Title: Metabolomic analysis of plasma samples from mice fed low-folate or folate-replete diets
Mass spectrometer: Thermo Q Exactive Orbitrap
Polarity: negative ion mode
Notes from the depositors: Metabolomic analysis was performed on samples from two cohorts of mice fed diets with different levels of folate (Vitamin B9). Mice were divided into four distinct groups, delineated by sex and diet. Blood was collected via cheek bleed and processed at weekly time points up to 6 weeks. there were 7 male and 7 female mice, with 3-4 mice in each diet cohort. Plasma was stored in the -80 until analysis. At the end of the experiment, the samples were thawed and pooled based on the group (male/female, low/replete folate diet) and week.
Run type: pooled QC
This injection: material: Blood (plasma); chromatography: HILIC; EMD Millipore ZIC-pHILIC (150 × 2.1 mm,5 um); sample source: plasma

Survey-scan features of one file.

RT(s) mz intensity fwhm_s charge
737 576.759 7.0e4 14 -
737 216.898 6.5e4 15 -
737 320.884 4.2e4 12 -
737 414.837 3.6e4 13 -
739 96.970 4.4e5 4 -
739 456.809 3.1e5 13 -
739 338.855 1.3e5 13 -
739 175.937 1.3e5 11 -
739 176.934 1.2e5 11 -
739 294.887 9.9e4 15 -
739 196.886 8.7e4 11 -
739 472.783 8.7e4 13 -
739 79.957 7.4e4 9 -
739 312.882 5.2e4 11 -
740 129.020 4.4e5 5 -
740 218.906 3.5e5 14 -
740 80.965 2.9e5 286 -
740 450.791 1.4e5 12 -
740 134.865 1.3e5 12 -
740 434.827 7.9e4 9 -
740 238.880 7.7e4 12 -
740 280.891 7.2e4 8 -
740 217.909 5.9e4 13 -
740 94.983 5.6e4 9 -
740 374.854 4.6e4 12 -
740 358.869 4.1e4 13 -
740 198.928 3.7e4 9 -
741 85.030 4.5e5 5 -
741 143.108 4.2e5 71 -
741 121.030 3.8e5 311 -
741 176.917 3.7e5 11 -
741 254.895 3.5e5 8 -
741 292.895 1.2e5 9 -
741 406.016 1.2e5 13 -
741 276.877 1.1e5 11 -
741 396.826 8.6e4 9 -
741 156.927 5.8e4 11 -
741 458.805 5.4e4 11 -
741 237.884 4.3e4 6 -
741 178.913 4.1e4 9 -
741 414.821 4.0e4 8 -
742 195.927 3.7e5 11 -
742 330.843 3.1e5 12 -
742 138.971 3.1e5 10 -
742 97.960 2.9e5 11 -
742 308.049 1.9e5 19 -
742 314.877 1.8e5 12 -
742 105.936 1.7e5 212 -
742 254.904 1.1e5 14 -
742 114.936 1.0e5 209 -
742 152.918 8.9e4 19 -
742 136.863 6.7e4 14 -
742 158.127 5.7e4 175 -
742 332.838 5.3e4 11 -
742 412.843 5.2e4 8 -
742 592.733 4.1e4 11 -
743 232.884 2.3e5 13 -
743 352.834 1.5e5 14 -
743 259.840 8.5e4 5 -
743 232.875 6.3e4 16 -
743 554.765 6.0e4 10 -
743 547.947 5.8e4 14 -
743 570.742 4.5e4 12 -
743 170.119 4.4e4 27 -
744 314.865 3.9e5 13 1
744 87.009 3.6e5 6 -
744 434.814 2.0e5 10 1
744 125.900 1.9e5 10 -
744 296.974 1.4e5 8 -
744 218.914 7.6e4 13 -
744 353.900 6.8e4 7 -
744 198.920 6.3e4 9 -
746 236.894 4.8e4 16 -
746 295.977 4.5e4 8 -
747 391.033 3.3e5 7 1
747 312.934 1.0e5 8 -
747 390.037 8.1e4 6 -
747 427.998 6.4e4 19 -
747 155.072 4.6e4 23 -
747 336.848 4.4e4 6 -
747 284.268 4.3e4 71 -
748 288.988 3.6e5 9 -
748 190.951 1.8e5 16 -
748 408.924 1.0e5 7 -
748 310.957 8.4e4 9 -
748 155.083 4.6e4 70 -
749 158.935 1.1e5 24 -
749 264.161 9.4e4 408 -
749 206.946 7.9e4 9 -
749 430.906 5.6e4 7 -
749 250.987 5.3e4 12 -
749 100.041 4.2e4 26 -
750 147.030 3.5e5 16 -
750 310.970 3.5e5 8 -
750 231.000 3.3e5 11 1
750 126.989 2.0e5 12 -
750 332.940 9.8e4 6 -
750 154.999 9.4e4 13 -
750 449.953 8.6e4 5 -
750 430.919 7.8e4 7 -
750 432.939 7.4e4 5 -
750 405.017 4.8e4 11 -
751 212.990 4.2e5 13 1
751 332.951 9.7e4 12 -
751 405.030 8.9e4 9 -
751 246.978 6.3e4 12 -
751 130.999 5.8e4 12 -
751 336.870 4.9e4 15 -
751 169.124 4.5e4 57 -
751 169.000 3.6e4 21 -
753 191.090 2.0e5 11 -
753 217.017 1.4e5 13 -
753 190.948 1.3e5 9 -
753 252.982 7.9e4 15 -
753 260.874 5.6e4 13 -
753 191.050 5.6e4 15 -
753 228.976 5.4e4 8 -
753 426.999 4.1e4 7 -
753 211.107 3.7e4 13 -
753 224.907 3.6e4 22 -
754 213.002 1.8e5 12 -
754 189.125 1.5e5 16 -
754 332.961 4.4e4 13 -
755 175.025 4.7e5 13 1
755 234.984 1.2e5 11 -
755 191.093 9.8e4 15 -
755 216.919 8.1e4 21 -
755 140.072 4.5e4 50 -
756 157.015 1.5e5 9 -
756 310.979 5.0e4 13 -
756 367.062 4.7e4 12 -
756 191.038 4.4e4 5 -
756 115.004 4.4e4 11 -
756 303.234 3.9e4 15 -
756 187.098 3.9e4 13 -
756 297.244 3.5e4 12 -
757 205.036 1.9e5 12 -
757 251.033 6.0e4 12 -
758 125.900 1.9e5 37 -
758 96.978 1.7e5 169 -
758 197.958 5.2e4 62 -
758 273.015 4.7e4 15 -
758 181.088 3.9e4 33 -
760 277.145 3.8e4 38 -
760 270.926 3.7e4 17 -
761 216.982 1.2e5 13 -
761 238.902 5.0e4 21 -
761 236.912 4.1e4 26 -
762 285.155 8.3e4 15 -
762 357.084 6.5e4 9 -
762 251.042 4.3e4 19 -
762 171.075 4.1e4 11 -
762 183.103 3.5e4 314 -
763 305.049 1.3e5 14 -
763 259.921 3.8e4 52 -
764 153.067 4.1e4 50 -
764 132.086 3.7e4 18 -
766 159.067 4.1e4 20 -
767 264.953 5.0e4 46 -
767 158.945 4.8e4 53 -
768 194.906 2.1e5 11 -
768 116.929 1.1e5 11 -
768 272.884 5.7e4 11 -
768 195.906 3.9e4 14 -
769 76.970 4.3e5 341 -
769 174.947 1.5e5 48 -
769 233.925 7.7e4 34 -
769 118.952 4.0e4 55 -
769 396.866 3.9e4 37 -
770 234.914 8.0e4 37 -
770 154.999 7.7e4 13 -
770 252.925 5.5e4 38 -
771 258.922 1.9e5 283 -
773 292.892 1.7e5 36 -
773 139.007 1.5e5 37 -
774 335.903 4.1e4 52 -
774 210.932 4.1e4 24 -
775 173.958 2.0e5 38 -
775 208.935 9.2e4 30 -
775 308.058 4.8e4 54 -
776 170.997 1.5e5 34 -
776 159.114 1.1e5 19 -
776 406.904 9.6e4 49 -
776 154.063 6.7e4 37 -
777 224.916 5.8e4 41 -
779 293.892 3.5e4 34 -
780 306.077 4.0e4 73 -
781 156.944 1.2e5 45 -
781 310.903 1.1e5 34 -
781 234.922 5.4e4 31 -
781 286.913 3.8e4 28 -
782 174.955 1.3e5 36 -
782 238.128 5.4e4 320 -
783 336.899 1.5e5 53 1
783 204.914 7.0e4 43 -
783 206.047 6.5e4 63 -
783 280.904 6.0e4 57 -
783 370.870 3.6e4 32 -
785 143.108 3.4e5 13 -
785 162.961 1.5e5 51 -
785 155.947 1.1e5 35 -
785 140.966 3.5e4 46 -
786 237.125 3.6e5 309 -
788 358.881 6.5e4 42 -
788 180.959 5.7e4 43 -
788 258.992 4.5e4 17 -
788 206.950 4.4e4 40 -
790 78.959 8.0e4 12 -
791 222.916 6.5e4 42 -
791 244.906 3.7e4 35 -
793 134.973 7.1e4 48 -
794 143.108 3.1e5 6 -
794 228.932 1.1e5 39 -
794 194.940 9.9e4 46 -
794 156.956 4.6e4 37 -
796 320.896 5.6e4 45 -
797 188.940 7.5e4 47 -
798 314.888 4.3e4 54 -
800 78.959 6.7e4 62 -
802 143.108 3.2e5 6 -
805 386.035 1.6e5 13 1
805 237.872 5.3e4 12 -
805 234.873 5.1e4 12 -
807 143.108 3.3e5 5 -
807 240.871 8.5e4 11 -
807 238.871 6.7e4 11 -
807 162.894 4.8e4 13 -
807 159.894 3.5e4 16 -
808 389.038 6.3e4 12 -
808 160.893 4.2e4 11 -
810 287.040 4.5e4 30 -
811 265.058 1.7e5 25 1
813 203.089 9.5e4 29 -
813 419.151 5.0e4 23 -
813 433.146 4.6e4 17 -
813 347.163 4.0e4 18 -
813 334.143 3.8e4 24 -
814 185.091 2.2e5 27 1
816 141.067 3.6e4 38 -
819 219.067 8.2e4 25 -
819 353.179 6.8e4 18 -
819 269.074 4.4e4 29 -
819 229.081 4.0e4 30 -
820 153.113 2.0e5 23 -
820 96.009 7.0e4 79 -
820 331.185 5.4e4 19 -
821 181.060 5.2e4 24 -
822 251.063 4.7e4 24 -
823 243.082 5.2e4 31 -
825 319.064 1.6e5 29 -
825 321.201 5.4e4 28 -
826 143.108 3.5e5 28 -
827 291.056 8.5e4 31 -
827 285.039 4.9e4 34 -
828 313.187 3.8e5 30 1
830 357.028 3.7e4 19 -
831 228.932 5.2e4 19 -
832 162.961 1.1e5 22 -
837 381.204 4.1e4 175 -
839 221.155 4.7e4 315 -
840 293.177 3.5e5 315 -
840 341.193 1.9e5 17 1
840 235.122 3.7e4 191 -
842 143.108 3.1e5 8 -
843 362.149 4.9e4 30 -
843 125.900 3.6e4 25 -
844 293.064 1.3e5 26 -
844 315.046 3.6e4 34 -
845 279.069 5.0e4 31 -
846 178.060 4.3e5 28 -
846 138.094 2.7e5 8 -
846 391.181 1.5e5 19 1
846 384.193 1.1e5 25 -
846 295.034 4.8e4 31 -
846 413.163 4.5e4 18 -
846 485.027 4.1e4 22 -
848 229.062 8.1e4 25 -
848 385.174 4.3e4 17 -
848 695.444 3.8e4 10 -
849 156.078 2.7e5 19 1
849 521.329 1.7e5 14 1
849 531.337 6.8e4 12 -
849 182.110 6.2e4 23 -
849 253.077 5.6e4 31 -
849 357.225 5.1e4 13 -
849 196.090 4.8e4 29 -
849 194.034 3.9e4 22 -
850 235.079 2.3e5 33 1
850 379.207 2.1e5 18 1
850 347.217 1.4e5 16 1
850 174.102 1.0e5 24 -
850 211.061 7.7e4 26 -
850 401.189 3.9e4 19 -
851 565.295 7.5e4 16 1
851 187.071 5.9e4 29 -
851 173.099 4.5e4 17 -
852 143.108 3.3e5 10 -
854 115.077 2.9e5 168 -
854 205.095 1.3e5 25 -
855 301.051 1.1e5 35 1
855 213.085 6.1e4 29 -
856 143.108 3.2e5 23 -
856 245.088 4.1e4 30 -
863 114.936 4.6e4 13 -
871 887.313 4.8e4 19 2
872 125.900 3.7e4 12 -
874 187.121 5.2e4 17 -
874 246.992 3.9e4 15 -
880 143.108 3.2e5 28 -
881 632.176 4.8e4 35 1
885 114.936 4.5e4 50 -
886 125.900 4.4e4 10 -
890 125.900 3.7e4 5 -
891 294.180 7.6e4 308 -
896 125.900 4.8e4 12 -
900 259.921 4.2e4 160 -
907 116.929 3.6e5 123 -
907 117.929 4.5e4 81 -
909 125.900 5.2e4 10 -
914 358.882 7.5e4 155 -
917 114.933 7.5e4 11 -
917 78.959 4.0e4 24 -
918 143.108 3.2e5 35 -
918 298.914 1.0e5 190 -
918 134.961 3.6e4 157 -
929 206.047 7.3e4 199 -
931 220.937 6.6e4 195 -
931 809.261 4.7e4 17 2
936 90.972 1.7e5 320 -
936 380.864 3.8e4 153 -
937 276.932 8.1e4 190 -
943 114.937 4.5e4 69 -
943 335.903 4.2e4 130 -
943 118.942 4.1e4 18 -
945 260.874 2.3e5 19 -
945 337.899 4.0e4 127 -
947 78.959 5.1e4 15 -
948 254.982 9.6e4 13 -
948 484.881 6.1e4 33 1
948 370.870 5.1e4 87 1
948 396.867 3.8e4 33 -
949 292.892 2.6e5 125 -
949 406.904 2.3e5 122 -
949 336.899 1.4e5 144 -
949 282.856 1.0e5 18 -
949 158.926 8.9e4 18 -
949 293.892 5.5e4 128 -
951 74.994 4.1e4 237 -
952 318.859 1.6e5 18 -
953 272.884 1.0e5 153 -
953 78.959 5.3e4 17 -
953 340.841 4.3e4 16 -
954 125.900 8.9e4 117 -
954 407.903 5.2e4 85 -
955 208.935 8.5e4 102 -
957 310.903 1.4e5 136 -
957 94.993 1.3e5 128 -
959 195.906 8.1e4 155 -
963 115.077 2.4e5 30 -
963 194.940 1.1e5 188 -
965 265.149 3.7e4 137 -
966 139.007 2.0e5 143 -
966 286.913 3.9e4 92 -
975 392.865 5.7e4 172 -
975 257.925 5.3e4 277 -
976 280.904 6.8e4 189 -
980 174.955 2.1e5 168 -
980 156.944 1.8e5 189 -
980 234.922 8.1e4 145 -
980 294.889 3.5e4 110 -
982 233.925 1.3e5 162 -
983 80.965 2.3e5 28 -
983 170.997 1.8e5 139 -
984 234.934 3.9e4 178 -
984 232.977 3.6e4 16 -
986 328.926 1.7e5 185 -
986 314.887 1.0e5 172 -
987 211.098 3.6e4 242 -
988 115.077 2.3e5 45 -
1000 173.958 3.3e5 172 -
1000 143.108 3.0e5 11 -
1000 123.902 2.1e5 90 -
1007 143.108 2.8e5 7 -
1009 172.971 6.9e4 165 -
1009 174.963 5.0e4 150 -
1010 155.947 1.6e5 167 1
1014 320.897 7.6e4 189 -
1015 114.936 4.0e4 5 -
1016 121.030 2.9e5 17 -
1016 414.847 5.1e4 154 -
1016 140.966 4.8e4 189 -
1017 123.902 2.0e5 35 -
1020 156.956 6.7e4 184 -
1026 250.948 1.1e5 189 -
1026 336.869 4.5e4 113 -
1028 180.959 1.1e5 191 -
1032 121.030 2.8e5 12 -
1033 254.920 8.1e4 123 -
1039 360.889 3.9e4 57 -
1040 143.108 3.0e5 28 -
